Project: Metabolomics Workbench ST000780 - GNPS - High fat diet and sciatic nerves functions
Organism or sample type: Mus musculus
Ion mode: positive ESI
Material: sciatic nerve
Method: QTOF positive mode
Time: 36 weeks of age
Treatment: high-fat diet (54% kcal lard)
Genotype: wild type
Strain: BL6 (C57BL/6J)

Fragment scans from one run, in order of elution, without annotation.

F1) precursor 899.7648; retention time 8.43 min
794.685 999
899.758 586
812.693 564
632.632 398
841.715 195
264.268 121
614.621 96
834.670 65
650.643 62
184.073 37
839.682 36

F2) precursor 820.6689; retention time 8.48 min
521.382 999
523.399 764
601.516 746
184.073 322
762.597 250
186.078 187
771.612 175
185.078 166
264.269 136
640.632 96
803.640 74
785.651 73
635.578 70
658.647 59
603.528 52
187.082 48
290.283 44
803.682 44

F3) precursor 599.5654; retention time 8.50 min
581.538 999
564.541 600
582.552 430
313.272 279
314.276 274
340.290 82
339.290 75
599.573 67
342.310 56
315.277 44
579.540 41
343.307 34
341.301 34

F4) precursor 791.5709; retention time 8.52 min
195.035 999
606.552 281
791.565 254
184.073 211
185.076 52
116.968 49
594.598 39
493.385 33

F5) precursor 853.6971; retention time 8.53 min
494.390 999
493.387 751
604.532 376
712.628 313
818.684 301
794.581 298
835.710 168
184.072 168
837.684 140
603.534 124
654.618 86
778.594 72
670.574 58
758.626 56
655.648 53
776.648 52
778.625 41
793.661 35

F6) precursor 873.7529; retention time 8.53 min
815.696 999
873.754 500
694.667 225
184.072 201
856.722 174
676.655 101
688.627 54
653.658 41

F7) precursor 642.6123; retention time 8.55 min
607.555 999
341.299 211
342.307 184
340.292 182
343.311 123
339.289 93
625.564 61
606.552 39

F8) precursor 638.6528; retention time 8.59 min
603.526 999
638.658 997
339.291 807
337.272 250
621.550 200
59.063 176
341.308 174
603.578 78
621.276 40
265.241 39
565.283 38
403.391 32

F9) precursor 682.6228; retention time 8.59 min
577.510 999
409.322 615
408.318 599
384.318 432
385.321 327
383.313 252
407.316 241
576.503 232
410.334 107
382.303 95
664.662 92
411.340 77
605.542 51
575.505 50
59.064 49
665.565 46
263.236 45
264.240 44

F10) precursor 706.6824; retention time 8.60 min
601.517 999
407.315 952
409.331 908
435.347 218
573.484 218
689.571 171
263.236 70

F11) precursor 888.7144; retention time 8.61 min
830.660 999
703.654 433
184.074 112
687.622 43

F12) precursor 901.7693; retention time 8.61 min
843.663 999
814.698 106
652.665 105
184.074 101
841.577 92
716.656 71
798.536 51
844.670 49
661.607 47
842.650 45
866.749 42
884.739 34
842.672 33
802.628 33
602.528 31
634.645 30

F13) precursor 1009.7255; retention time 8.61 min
815.697 999
1009.724 226
992.798 154
308.295 135
184.073 134
587.535 74

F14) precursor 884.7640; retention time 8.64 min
884.761 999
687.627 227
808.701 169
423.382 106
339.290 95
646.647 78
866.726 75
705.637 65
826.702 62
195.036 56
844.677 31
184.075 27
628.639 21
264.268 21
849.689 20
59.063 20
686.669 17
825.562 17

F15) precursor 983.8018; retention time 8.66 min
966.783 999
282.279 514
789.618 473
587.537 320
308.296 256
983.796 204
561.523 157
280.263 110
844.673 102
589.553 93
700.527 88
184.074 85
789.686 61
788.607 56
698.506 49
815.696 41
726.547 33
923.604 32

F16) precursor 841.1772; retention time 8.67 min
837.678 999
815.692 609
184.074 490
841.179 327
778.601 176
660.658 144
781.629 140
654.614 121
678.671 106
807.584 86
657.638 76
683.602 48
816.702 45
264.268 43
661.650 40
679.680 38
838.667 36
635.621 33

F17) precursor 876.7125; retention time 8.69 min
818.672 999
691.647 647
841.722 176
184.073 170
690.644 118
859.730 100
870.690 71
689.642 65
661.654 32
577.518 31

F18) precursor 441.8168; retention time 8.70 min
321.209 999
441.816 354
379.289 177
339.219 104
293.176 69
124.999 35
86.099 34
163.017 34
397.292 32

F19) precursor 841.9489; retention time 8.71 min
184.074 999
838.680 310
839.694 243
837.678 218
815.698 133
817.710 130
816.702 116
661.666 98
679.677 95
823.708 92
782.632 80
780.614 50
779.604 49
778.604 47
807.583 41
655.619 35
658.640 32

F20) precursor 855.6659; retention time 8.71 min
844.675 999
855.676 811
714.647 250
184.073 207
807.587 136
683.591 82
845.678 47
840.704 36
661.612 35
839.696 32

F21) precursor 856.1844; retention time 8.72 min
838.710 999
844.674 522
845.676 501
676.658 362
658.647 336
856.172 261
184.074 187
264.269 79
807.584 74
808.585 68
646.648 53
683.593 42
292.300 41
660.662 38
694.670 35
684.596 31

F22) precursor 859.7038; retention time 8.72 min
859.705 999
841.719 847
662.613 247
679.669 192
661.658 174
678.661 82
660.653 72
184.073 66
680.628 63
426.401 62
659.649 54
677.660 50
425.402 41
697.682 38
311.256 38
824.696 35
801.674 33
839.713 31

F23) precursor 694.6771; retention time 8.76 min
575.502 999
421.331 793
397.331 585
395.315 270
423.346 190
589.518 60
603.533 56
263.237 47
409.331 37

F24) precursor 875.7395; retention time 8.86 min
690.645 999
696.683 160
858.736 142
689.639 99
817.710 79
678.673 65

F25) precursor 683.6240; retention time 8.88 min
578.521 999
410.335 717
409.331 510
384.319 452
383.315 358
59.063 195
577.518 137
550.490 41

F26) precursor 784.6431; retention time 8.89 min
724.544 999
664.524 293
784.632 263
766.654 142
323.224 91
324.226 58
604.601 53
184.071 48
663.516 43
725.544 42

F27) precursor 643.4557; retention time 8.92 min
608.563 999
341.303 433
342.306 402
607.561 253
610.181 105
610.373 95
609.600 71
610.557 68
626.577 59
609.972 59
606.620 50
267.267 42
268.271 35

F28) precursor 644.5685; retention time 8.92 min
609.567 999
342.308 270
343.311 190
341.304 155
608.565 142
607.565 82
627.580 43

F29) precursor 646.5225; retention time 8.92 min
611.576 999
609.569 165
610.571 133
343.310 95
342.307 67
344.315 63

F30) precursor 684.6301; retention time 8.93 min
579.523 999
410.334 632
411.336 567
384.318 403
59.063 367
385.320 321
578.520 280
409.331 249
383.313 208
607.563 171
577.515 63
